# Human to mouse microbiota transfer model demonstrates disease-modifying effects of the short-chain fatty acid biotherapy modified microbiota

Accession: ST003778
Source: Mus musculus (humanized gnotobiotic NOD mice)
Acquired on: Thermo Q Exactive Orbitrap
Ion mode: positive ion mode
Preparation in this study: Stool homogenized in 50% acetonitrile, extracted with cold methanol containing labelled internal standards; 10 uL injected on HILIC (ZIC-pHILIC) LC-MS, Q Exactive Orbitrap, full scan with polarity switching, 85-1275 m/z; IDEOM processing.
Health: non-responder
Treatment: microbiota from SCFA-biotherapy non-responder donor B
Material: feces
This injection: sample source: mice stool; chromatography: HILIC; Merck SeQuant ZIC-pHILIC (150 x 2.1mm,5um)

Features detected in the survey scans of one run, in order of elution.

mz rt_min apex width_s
231.1344 8.57 1.9e6 15
305.1248 8.57 1.2e6 30
308.1615 8.57 1.1e6 20
250.0945 8.59 3.5e6 18
289.1187 8.59 2.1e6 19
232.1081 8.59 1.8e6 14
337.1542 8.59 1.6e6 35
154.0867 8.59 1.4e6 20
414.1756 8.59 1.4e6 33
365.1358 8.59 1.1e6 12
231.1063 8.60 5.1e6 21
358.1093 8.62 1.2e6 25
141.1138 8.62 1.2e6 66
191.0822 8.62 1.1e6 18
258.0973 8.63 3.0e6 62
329.1430 8.63 2.9e6 19
203.0923 8.63 2.1e6 25
357.1660 8.63 1.5e6 74
335.1241 8.63 1.5e6 29
309.1085 8.63 1.0e6 16
113.0348 8.63 1.0e6 8
228.1793 8.63 1.0e6 27
268.1294 8.65 2.5e6 17
255.0977 8.65 1.2e6 26
313.1766 8.65 1.1e6 11
351.1762 8.65 1.1e6 38
191.0539 8.65 1.0e6 10
98.0601 8.66 3.7e6 15
334.1501 8.66 2.0e6 42
218.0488 8.66 1.6e6 12
129.0549 8.66 1.5e6 31
188.0383 8.68 3.3e6 16
338.1834 8.68 1.5e6 16
465.1908 8.68 1.2e6 30
173.0928 8.68 1.1e6 38
170.0927 8.69 3.2e6 16
324.1590 8.69 3.0e6 65
324.1287 8.69 2.7e6 20
184.0611 8.69 1.9e6 20
196.1083 8.69 1.3e6 14
288.1811 8.69 1.3e6 27
327.1710 8.69 1.1e6 18
289.0927 8.71 5.0e6 26
268.1046 8.71 2.2e6 14
211.1081 8.71 1.9e6 53
141.0662 8.71 1.9e6 15
314.0924 8.71 1.4e6 23
103.0504 8.71 1.2e6 12
251.1396 8.71 1.1e6 22
360.1655 8.72 4.9e6 104
216.0981 8.72 2.0e6 13
251.1145 8.72 1.9e6 14
272.1249 8.72 1.5e6 20
167.0570 8.72 1.4e6 14
433.2005 8.72 1.3e6 55
367.1069 8.72 1.2e6 14
367.1868 8.72 1.1e6 65
241.1021 8.72 1.0e6 21
158.0928 8.74 3.8e6 14
164.0923 8.74 2.6e6 14
362.1819 8.74 1.9e6 30
201.0959 8.74 1.4e6 29
205.1272 8.74 1.3e6 40
503.2803 8.74 1.3e6 15
203.0558 8.74 1.2e6 15
369.1414 8.74 1.1e6 19
238.1289 8.74 1.1e6 25
216.0694 8.74 1.1e6 12
701.4935 8.74 1.0e6 29
202.1081 8.75 5.0e6 71
448.2194 8.75 2.4e6 15
197.0652 8.75 2.1e6 14
295.1609 8.75 1.1e6 12
325.1760 8.77 2.1e6 22
382.1140 8.77 2.0e6 21
435.2361 8.77 1.8e6 23
378.2126 8.77 1.5e6 21
205.0825 8.77 9.7e5 19
373.2815 8.79 1.3e6 22
280.1548 8.79 1.2e6 23
215.0492 8.79 1.1e6 5
284.1493 8.80 4.4e6 52
455.1169 8.80 4.1e6 15
252.0985 8.80 2.7e6 18
126.0552 8.82 4.8e6 85
278.1255 8.82 4.6e6 26
225.1239 8.82 3.9e6 18
229.0980 8.82 3.4e6 19
215.0922 8.82 2.1e6 50
281.0775 8.82 2.1e6 27
126.0917 8.82 1.5e6 25
343.1531 8.83 1.8e6 37
344.1989 8.83 1.2e6 20
273.1170 8.85 4.6e6 19
280.1290 8.85 4.0e6 15
210.0977 8.85 2.3e6 12
244.0991 8.85 1.7e6 15
185.0815 8.85 1.2e6 59
283.0796 8.88 1.5e6 40
204.0873 8.89 4.8e6 16
128.0709 8.89 3.1e6 47
323.1613 8.89 2.9e6 12
317.1348 8.89 1.8e6 35
225.0874 8.89 1.4e6 68
123.0444 8.89 1.3e6 33
360.1292 8.89 1.3e6 21
204.0445 8.89 1.3e6 12
288.1239 8.89 1.2e6 25
366.1660 8.89 1.1e6 15
292.1914 8.89 1.1e6 17
215.1395 8.91 4.3e6 35
191.1116 8.91 1.2e6 18
136.0761 8.91 1.0e6 11
255.1075 8.92 1.6e6 18
279.0957 8.92 1.3e6 19
208.0974 8.94 3.3e6 25
224.1287 8.94 2.6e6 20
238.0940 8.94 2.4e6 17
407.1926 8.94 1.7e6 27
197.1028 8.95 1.9e6 21
244.0280 8.95 1.4e6 11
308.1133 8.97 1.8e6 28
465.2720 8.97 1.1e6 33
326.1582 8.97 1.1e6 8
284.1255 8.98 4.2e6 44
432.1982 8.98 3.1e6 67
260.0925 8.98 2.8e6 19
311.1463 8.98 1.3e6 20
318.0984 8.98 1.0e6 21
234.0772 9.00 3.0e6 36
301.1389 9.00 2.6e6 57
306.1435 9.00 2.2e6 19
289.1648 9.00 1.9e6 17
306.1922 9.00 1.7e6 16
361.1625 9.00 1.5e6 30
270.1170 9.00 1.5e6 19
399.1780 9.00 1.3e6 72
259.0809 9.00 1.1e6 29
330.1827 9.00 1.1e6 40
307.1033 9.01 2.0e6 35
255.0866 9.01 1.9e6 23
362.1444 9.01 1.5e6 74
281.1254 9.01 1.4e6 13
333.1649 9.01 1.3e6 28
166.1079 9.01 1.2e6 15
247.1155 9.01 1.1e6 10
234.1342 9.03 4.4e6 65
382.2089 9.03 1.4e6 20
191.0821 9.03 1.4e6 30
392.1550 9.03 9.7e5 6
255.1456 9.04 1.4e6 21
423.1762 9.04 1.1e6 9
231.1142 9.06 2.6e6 21
432.1509 9.06 1.1e6 18
359.1817 9.06 1.1e6 47
312.1443 9.07 3.0e6 28
316.1384 9.07 2.8e6 71
255.0980 9.07 1.8e6 20
361.1396 9.07 1.3e6 75
289.2127 9.07 1.2e6 13
282.1547 9.07 1.1e6 15
404.1549 9.07 1.1e6 45
585.2987 9.09 1.2e6 12
199.0608 9.09 1.2e6 26
111.0555 9.09 1.1e6 29
308.1504 9.09 1.0e6 16
344.1825 9.09 9.8e5 12
332.1597 9.10 4.9e6 15
265.1020 9.10 4.8e6 17
214.0711 9.10 2.0e6 49
259.1488 9.10 1.6e6 14
99.0554 9.10 1.1e6 14
210.0879 9.12 4.2e6 16
357.1830 9.12 2.5e6 18
337.1766 9.12 1.2e6 25
264.1229 9.12 1.1e6 26
253.1554 9.13 1.6e6 15
380.1773 9.13 1.3e6 52
374.1448 9.13 1.2e6 76
333.1441 9.15 1.3e6 39
336.1923 9.16 1.9e6 23
291.1556 9.16 1.4e6 36
226.1287 9.16 1.2e6 32
437.1936 9.16 1.1e6 35
296.1620 9.18 2.4e6 22
556.1665 9.18 2.4e6 13
349.1402 9.18 2.2e6 21
220.1085 9.18 1.7e6 28
208.0835 9.18 1.5e6 26
293.1867 9.18 1.2e6 35
421.1609 9.18 1.1e6 28
320.1976 9.18 1.0e6 35
240.1346 9.18 1.0e6 25
298.1478 9.19 2.1e6 84
369.1415 9.19 1.1e6 15
155.0707 9.21 3.1e6 30
338.1229 9.21 2.5e6 53
159.0768 9.21 2.3e6 15
263.1029 9.21 1.5e6 25
347.1583 9.21 1.0e6 27
110.0602 9.22 3.1e6 24
332.1339 9.22 2.9e6 65
176.1286 9.22 2.8e6 36
334.1294 9.22 1.2e6 29
233.0595 9.22 1.1e6 9
327.1272 9.22 1.0e6 45
304.1028 9.24 1.2e6 15
365.1348 9.24 1.0e6 15
246.0981 9.26 3.8e6 111
209.1037 9.26 3.1e6 15
257.1499 9.26 2.6e6 17
216.0697 9.26 2.0e6 14
186.1243 9.26 1.4e6 29
262.0804 9.26 1.2e6 22
180.0662 9.26 1.0e6 38
254.1392 9.27 3.4e6 24
189.0957 9.27 2.7e6 25
218.1393 9.27 1.2e6 38
322.1435 9.29 4.6e6 17
231.0860 9.29 3.2e6 36
338.1717 9.29 2.9e6 12
286.1077 9.29 1.9e6 18
406.2083 9.29 1.8e6 18
324.1597 9.29 1.5e6 5
218.0929 9.29 1.4e6 17
215.0817 9.29 1.2e6 5
126.0665 9.29 1.1e6 35
366.2143 9.30 1.3e6 17
286.1423 9.32 4.0e6 12
172.1085 9.32 3.0e6 15
291.1273 9.32 1.6e6 7
228.1071 9.32 1.4e6 45
523.2287 9.32 1.2e6 6
621.1436 9.32 1.1e6 23
179.0820 9.33 1.4e6 38
395.1830 9.33 1.3e6 15
321.1574 9.33 1.1e6 14
250.0718 9.33 1.1e6 16
338.1447 9.33 1.1e6 16
154.0866 9.35 3.7e6 16
275.0755 9.35 3.5e6 15
276.1594 9.35 2.2e6 14
293.1118 9.35 1.9e6 27
269.1501 9.35 1.8e6 31
424.1822 9.35 1.6e6 77
212.1288 9.35 1.2e6 15
223.1081 9.35 1.0e6 18
383.1466 9.35 1.0e6 23
409.1730 9.36 4.7e6 18
291.1081 9.36 4.1e6 19
282.1204 9.36 3.7e6 32
617.1912 9.36 3.0e6 43
252.1086 9.36 2.2e6 23
241.1017 9.36 2.2e6 17
254.1142 9.36 1.8e6 15
247.1161 9.36 1.2e6 8
364.1870 9.36 1.2e6 15
318.1822 9.36 1.0e6 14
385.1746 9.36 1.0e6 9
161.0924 9.36 1.0e6 16
152.0710 9.38 5.2e6 30
262.1656 9.38 3.4e6 17
313.0902 9.38 2.4e6 25
158.1180 9.38 2.3e6 22
346.1499 9.38 1.6e6 40
364.1387 9.38 1.6e6 19
156.0769 9.38 9.9e5 10
111.0441 9.39 3.2e6 25
141.0662 9.39 2.4e6 33
354.2025 9.39 2.3e6 29
252.1236 9.39 2.3e6 45
227.1282 9.39 1.8e6 21
215.1248 9.39 1.2e6 22
274.1491 9.41 2.8e6 18
187.1083 9.41 2.2e6 28
303.1347 9.41 1.3e6 24
329.0850 9.41 1.2e6 82
276.1449 9.42 5.4e6 32
175.1083 9.42 1.6e6 20
329.1830 9.42 1.4e6 25
188.0382 9.42 1.4e6 20
295.1283 9.44 4.0e6 53
241.1551 9.44 1.3e6 31
354.1183 9.44 1.2e6 119
174.0224 9.45 2.1e6 18
215.0675 9.45 2.0e6 20
367.1500 9.45 1.6e6 19
269.0979 9.45 1.6e6 15
352.1395 9.45 1.5e6 30
198.1131 9.45 1.4e6 36
267.1209 9.45 1.3e6 30
400.1595 9.47 2.3e6 57
334.0930 9.47 2.2e6 15
295.1048 9.47 2.1e6 21
100.0759 9.47 1.4e6 18
183.0850 9.47 1.3e6 17
255.1459 9.47 1.2e6 28
360.1292 9.47 1.0e6 35
288.1251 9.48 1.9e6 28
259.0804 9.48 1.6e6 65
186.1130 9.48 1.6e6 24
187.0720 9.48 1.5e6 17
309.0967 9.48 1.3e6 7
130.0866 9.48 1.2e6 56
324.1447 9.50 4.9e6 24
225.1239 9.50 4.3e6 15
387.1761 9.50 3.5e6 58
224.1035 9.50 2.7e6 19
196.0836 9.50 1.4e6 19
310.1293 9.50 1.1e6 42
304.1030 9.50 1.0e6 27
245.1500 9.51 3.9e6 15
264.1107 9.51 3.1e6 27
112.0395 9.51 2.9e6 12
396.1923 9.51 2.3e6 21
386.1446 9.51 1.6e6 39
315.1053 9.51 1.4e6 64
188.1288 9.51 1.0e6 60
264.1451 9.53 2.2e6 55
233.0662 9.53 1.8e6 14
371.1454 9.53 1.7e6 95
231.1345 9.53 1.4e6 35
390.1865 9.53 1.2e6 15
407.1845 9.53 1.0e6 18
292.1402 9.54 5.2e6 84
250.1293 9.54 2.9e6 45
394.1628 9.54 1.5e6 13
374.2069 9.54 1.4e6 21
201.1242 9.54 1.1e6 18
153.0550 9.54 1.0e6 25
213.1239 9.56 5.4e6 15
247.0819 9.56 2.2e6 28
244.0815 9.56 2.0e6 41
277.1399 9.56 1.2e6 26
372.1281 9.56 1.1e6 20
314.1227 9.57 5.3e6 55
205.1189 9.57 4.4e6 24
309.1448 9.57 3.4e6 20
233.1136 9.57 1.5e6 53
370.1605 9.57 1.1e6 5
228.1341 9.57 9.8e5 51
214.1192 9.59 2.3e6 51
201.0876 9.59 2.1e6 19
235.1083 9.59 1.5e6 39
243.0974 9.59 1.1e6 35
246.1454 9.60 4.0e6 34
250.0940 9.60 1.1e6 34
439.1737 9.60 1.0e6 40
254.1246 9.62 2.4e6 45
310.1507 9.62 2.4e6 21
481.3032 9.62 2.0e6 17
171.1133 9.63 2.6e6 154
345.1659 9.63 2.2e6 44
387.2723 9.63 1.4e6 25
354.1680 9.63 1.1e6 13
201.1070 9.63 1.0e6 23
144.0659 9.65 4.5e6 78
327.1537 9.65 2.9e6 85
329.1345 9.65 1.4e6 38
166.0504 9.65 1.3e6 42
170.0930 9.65 1.1e6 15
193.0978 9.65 9.9e5 47
270.1337 9.66 5.2e6 78
436.1840 9.66 2.6e6 21
238.0713 9.66 1.6e6 23
370.1639 9.66 1.4e6 10
320.1976 9.66 1.2e6 19
278.0647 9.66 1.0e6 14
247.1085 9.68 4.8e6 17
228.1236 9.68 1.9e6 26
249.0863 9.68 1.5e6 43
317.1349 9.68 1.0e6 37
238.0829 9.69 3.2e6 20
239.1144 9.69 3.1e6 16
586.1776 9.69 2.9e6 61
100.0395 9.69 1.2e6 12
258.1337 9.71 5.1e6 25
330.2142 9.71 2.2e6 18
177.0665 9.71 2.0e6 15
300.1070 9.71 1.3e6 31
341.1336 9.73 1.6e6 63
241.0822 9.73 1.1e6 24
181.0978 9.73 1.0e6 15
416.1554 9.74 2.2e6 56
217.0718 9.74 2.1e6 26
344.1836 9.74 2.1e6 23
373.1610 9.74 1.4e6 18
310.1144 9.74 1.2e6 40
313.1763 9.74 1.1e6 23
124.0396 9.74 9.9e5 11
153.0663 9.74 9.8e5 7
266.1139 9.76 2.6e6 23
222.0791 9.76 2.5e6 26
202.0718 9.76 1.4e6 71
338.1448 9.76 1.3e6 45
364.1602 9.76 1.0e6 34
336.1292 9.77 2.7e6 22
210.1132 9.77 2.5e6 32
138.0553 9.77 2.2e6 16
358.1123 9.77 1.8e6 33
